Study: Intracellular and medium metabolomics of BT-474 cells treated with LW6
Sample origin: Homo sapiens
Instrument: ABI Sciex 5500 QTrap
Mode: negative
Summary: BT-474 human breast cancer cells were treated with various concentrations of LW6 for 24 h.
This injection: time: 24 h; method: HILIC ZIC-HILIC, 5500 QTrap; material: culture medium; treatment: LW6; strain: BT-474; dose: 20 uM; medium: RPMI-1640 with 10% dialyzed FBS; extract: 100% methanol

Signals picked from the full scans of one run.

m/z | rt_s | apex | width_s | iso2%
269.249 | 46 | 2.3e3 | 15 | -
93.035 | 51 | 4.0e2 | 14 | -
78.960 | 66 | 4.0e2 | 6 | -
78.960 | 76 | 2.4e2 | 6 | -
269.249 | 80 | 7.0e3 | 21 | -
255.230 | 82 | 9.7e4 | 23 | -
253.217 | 84 | 1.1e4 | 18 | -
93.035 | 84 | 2.2e3 | 5 | -
227.202 | 85 | 1.1e6 | 17 | -
143.108 | 89 | 2.3e5 | 10 | -
93.035 | 105 | 1.1e6 | 7 | -
195.045 | 105 | 6.1e5 | 6 | -
88.052 | 161 | 1.8e5 | 9 | -
93.035 | 164 | 2.0e3 | 8 | -
78.960 | 177 | 3.2e2 | 9 | -
71.014 | 195 | 7.9e5 | 12 | -
87.009 | 195 | 4.9e5 | 15 | -
93.035 | 195 | 8.0e2 | 7 | -
73.030 | 197 | 1.5e5 | 17 | -
147.045 | 229 | 4.1e5 | 12 | -
44.998 | 232 | 1.2e6 | 121 | -
78.960 | 245 | 3.0e2 | 3 | -
87.009 | 249 | 1.8e3 | 5 | -
78.960 | 257 | 4.3e2 | 3 | -
408.011 | 260 | 1.3e2 | 54 | -
78.960 | 263 | 3.1e2 | 8 | -
78.960 | 274 | 3.1e2 | 7 | -
78.960 | 283 | 3.7e2 | 3 | -
408.011 | 284 | 1.3e2 | 54 | -
78.960 | 286 | 4.6e2 | 4 | -
78.960 | 289 | 2.4e2 | 4 | -
78.960 | 292 | 4.3e2 | 7 | -
78.960 | 294 | 3.9e2 | 5 | -
78.960 | 300 | 3.7e2 | 7 | -
88.040 | 305 | 1.3e4 | 104 | -
120.012 | 308 | 2.0e4 | 21 | -
78.960 | 316 | 8.8e2 | 10 | -
78.960 | 331 | 3.5e2 | 15 | -
78.960 | 332 | 2.6e2 | 3 | -
120.012 | 338 | 5.5e4 | 7 | -
